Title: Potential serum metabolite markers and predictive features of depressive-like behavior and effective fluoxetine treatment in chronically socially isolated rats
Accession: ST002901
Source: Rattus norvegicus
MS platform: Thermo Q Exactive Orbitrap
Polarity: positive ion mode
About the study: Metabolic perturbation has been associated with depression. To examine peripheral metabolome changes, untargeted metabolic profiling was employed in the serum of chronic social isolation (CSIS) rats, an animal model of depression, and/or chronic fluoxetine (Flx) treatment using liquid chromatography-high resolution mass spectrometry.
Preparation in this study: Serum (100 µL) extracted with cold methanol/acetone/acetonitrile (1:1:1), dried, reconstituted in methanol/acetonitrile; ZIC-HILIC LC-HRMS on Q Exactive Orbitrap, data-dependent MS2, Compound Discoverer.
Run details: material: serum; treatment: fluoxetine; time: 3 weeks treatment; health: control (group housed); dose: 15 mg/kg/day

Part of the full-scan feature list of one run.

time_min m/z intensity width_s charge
11.01 179.0618 2.6e5 26 -
11.01 83.0687 1.2e5 49 -
11.01 128.1067 9.9e4 43 -
11.01 142.1225 9.9e4 26 -
11.01 139.9872 9.1e4 19 -
11.01 83.0403 8.6e4 16 -
11.01 114.0548 8.3e4 52 -
11.06 241.1542 8.0e5 16 -
11.06 83.0642 1.7e5 43 -
11.06 83.0525 9.3e4 16 -
11.12 140.0679 1.3e6 10 -
11.17 600.8807 1.7e6 13 -
11.17 62.9865 1.4e6 13 -
11.17 105.0382 1.3e6 10 -
11.17 70.5404 1.1e6 13 -
11.17 839.3380 9.7e5 10 -
11.17 703.3630 8.8e5 10 -
11.17 852.8512 8.2e5 39 -
11.17 90.9802 8.1e5 16 -
11.17 669.3708 7.0e5 10 -
11.17 296.9422 6.8e5 42 -
11.17 105.0370 6.6e5 13 -
11.17 675.8749 5.9e5 10 -
11.17 64.0210 5.5e5 23 -
11.17 607.8879 5.2e5 10 -
11.17 601.3823 4.6e5 36 -
11.17 406.9519 4.4e5 49 -
11.17 64.0105 3.7e5 10 -
11.17 338.9642 3.6e5 49 -
11.17 146.0186 3.5e5 42 -
11.17 542.9265 3.3e5 49 -
11.17 160.0342 3.0e5 19 -
11.17 105.0480 2.8e5 45 -
11.17 80.9477 2.7e5 55 -
11.17 64.0095 2.6e5 29 -
11.17 352.8967 2.6e5 13 -
11.17 202.9898 2.4e5 45 -
11.17 567.3893 2.1e5 36 -
11.17 203.0522 2.1e5 23 -
11.17 107.7266 2.0e5 45 -
11.17 746.8872 2.0e5 45 -
11.17 132.9869 1.8e5 36 -
11.17 64.0030 1.8e5 29 -
11.17 90.9863 1.8e5 32 -
11.17 291.1657 1.6e5 36 -
11.17 90.9671 1.5e5 29 -
11.17 124.7235 1.5e5 36 -
11.23 106.0392 1.7e6 39 -
11.23 65.0128 1.6e6 36 -
11.23 132.0652 1.4e6 13 -
11.23 784.8645 1.4e6 36 -
11.23 158.9575 8.3e5 36 -
11.23 294.9316 7.3e5 45 -
11.23 430.8822 5.9e5 39 -
11.23 78.0946 5.2e5 32 -
11.23 362.9018 5.1e5 42 -
11.23 226.9329 4.8e5 36 -
11.23 737.8572 4.8e5 39 -
11.23 82.0262 4.7e5 39 -
11.23 294.9210 3.7e5 39 -
11.23 610.9129 3.4e5 49 -
11.23 85.6487 3.4e5 32 -
11.23 64.0212 2.5e5 39 -
11.23 458.9434 2.3e5 19 -
11.23 93.2028 2.3e5 13 -
11.23 64.0084 2.3e5 29 -
11.23 90.7300 2.2e5 42 -
11.23 158.9729 2.1e5 42 -
11.23 73.7333 1.8e5 42 -
11.23 64.0271 1.7e5 29 -
11.23 226.9253 1.6e5 39 -
11.23 64.0072 1.5e5 32 -
11.23 284.9931 1.1e5 42 -
11.23 64.0058 8.9e4 26 -
11.28 105.0470 6.1e5 42 -
11.28 62.9860 2.9e5 26 -
11.28 91.9497 2.7e5 39 -
11.28 64.0293 2.4e5 36 -
11.34 169.0396 1.7e6 16 -
11.34 813.8908 1.7e6 13 -
11.34 775.9141 1.6e6 13 -
11.34 105.0383 1.2e6 32 -
11.34 94.0620 1.0e6 10 -
11.34 792.3705 1.0e6 13 -
11.34 175.0452 8.9e5 10 -
11.34 102.0549 8.5e5 13 -
11.34 656.3955 8.0e5 13 -
11.34 690.3887 7.5e5 13 -
11.34 131.0813 6.1e5 13 -
11.34 826.3640 6.0e5 13 -
11.34 758.3769 5.9e5 13 -
11.34 807.3760 5.8e5 19 -
11.34 773.3812 4.8e5 16 -
11.34 125.0759 3.0e5 13 -
11.34 826.8607 2.9e5 26 -
11.34 314.0189 2.8e5 19 -
11.34 131.9978 2.5e5 45 -
11.34 739.3883 2.5e5 13 -
11.34 860.8565 2.5e5 10 -
11.34 792.8657 2.1e5 26 -
11.34 90.9812 1.9e5 45 -
11.34 133.0000 1.6e5 45 -
11.39 133.0736 1.5e6 10 -
11.39 105.0459 1.3e6 42 -
11.39 241.1542 1.1e6 13 -
11.39 355.0456 9.6e5 16 -
11.39 90.9795 7.8e5 36 -
11.39 158.9707 5.1e5 42 -
11.39 362.9067 3.8e5 39 -
11.39 430.9435 3.5e5 42 -
11.39 362.9493 3.4e5 19 -
11.39 64.0120 3.0e5 23 -
11.39 105.0494 2.5e5 26 -
11.39 64.0017 2.4e5 23 -
11.39 601.8837 2.2e5 36 -
11.39 105.0345 2.0e5 29 -
11.39 110.0198 1.8e5 16 -
11.39 501.9074 1.3e5 42 -
11.39 582.9070 1.2e5 39 -
11.39 240.0786 1.1e5 286 -
11.39 637.8829 1.1e5 32 -
11.39 141.7201 9.7e4 29 -
11.39 62.9811 9.7e4 39 -
11.44 114.0660 1.2e6 85 -
11.44 777.8567 7.1e5 32 -
11.44 785.8672 2.1e5 39 -
11.44 853.8547 1.8e5 32 -
11.50 716.8773 1.7e6 39 1
11.50 805.3444 1.4e6 32 1
11.50 811.8504 8.7e5 23 -
11.50 771.3504 8.1e5 19 -
11.50 737.3571 7.6e5 23 -
11.50 158.9584 6.8e5 32 -
11.50 704.8660 6.4e5 39 -
11.50 845.8441 5.8e5 23 -
11.50 879.8365 4.6e5 19 -
11.50 64.0217 2.6e5 32 -
11.50 812.3508 2.6e5 32 -
11.50 778.3569 2.4e5 16 -
11.50 226.9296 2.0e5 26 -
11.50 556.8584 1.8e5 45 -
11.50 446.9331 1.6e5 32 -
11.50 676.3764 1.6e5 29 -
11.55 743.8632 8.3e5 23 -
11.55 104.1068 8.2e5 26 -
11.55 90.9735 8.0e5 19 -
11.55 709.8697 6.5e5 36 -
11.55 635.3769 6.4e5 26 -
11.55 641.8820 5.6e5 39 -
11.55 873.3309 5.3e5 23 2
11.55 532.8937 4.1e5 32 -
11.55 513.9192 3.2e5 42 -
11.55 846.3462 2.6e5 13 -
11.55 710.3703 2.2e5 19 -
11.55 105.0311 2.1e5 36 -
11.55 180.0991 1.9e5 19 -
11.55 93.2030 1.9e5 19 -
11.55 90.9692 1.7e5 29 -
11.55 85.6480 1.3e5 36 -
11.55 594.9179 1.3e5 42 -
11.55 271.9805 1.3e5 45 -
11.55 268.9613 1.1e5 45 -
11.60 140.0679 1.2e6 23 -
11.60 110.0269 7.8e5 10 -
11.60 173.0781 4.0e5 145 -
11.60 130.0860 3.9e5 26 -
11.60 573.8948 2.3e5 39 -
11.66 433.9213 8.6e4 20 -
11.71 689.9162 1.6e6 13 -
11.71 757.9031 1.4e6 13 1
11.71 260.0111 1.3e6 10 -
11.71 825.8910 1.1e6 10 -
11.71 198.0377 7.5e5 10 -
11.71 83.0575 3.6e5 29 -
11.71 662.9039 1.4e5 42 -
11.71 148.9350 9.0e4 23 -
11.71 273.1666 7.4e4 19 -
11.77 309.0036 1.6e6 13 -
11.77 231.1697 9.8e5 10 -
11.77 219.0971 7.8e5 10 -
11.77 365.1044 3.1e5 10 -
11.77 83.0563 1.9e5 16 -
11.77 181.0080 1.3e5 39 -
11.77 174.0134 1.2e5 19 -
11.77 64.0244 1.1e5 49 -
11.82 64.0188 3.6e5 32 -
11.82 239.0132 1.5e5 33 -
11.82 242.9248 1.0e5 23 -
11.82 60.0809 6.9e4 148 -
11.82 215.1250 6.0e4 79 -
11.88 874.9491 5.8e5 13 2
11.88 863.9579 5.1e5 13 2
11.88 885.9412 4.9e5 13 -
11.88 852.9662 3.3e5 13 2
11.88 217.1041 3.1e5 42 -
11.88 241.0288 1.1e5 39 -
11.88 124.0388 9.3e4 29 -
11.88 83.0802 4.9e4 53 -
11.93 120.0027 1.2e6 20 -
11.93 76.0390 1.2e6 13 -
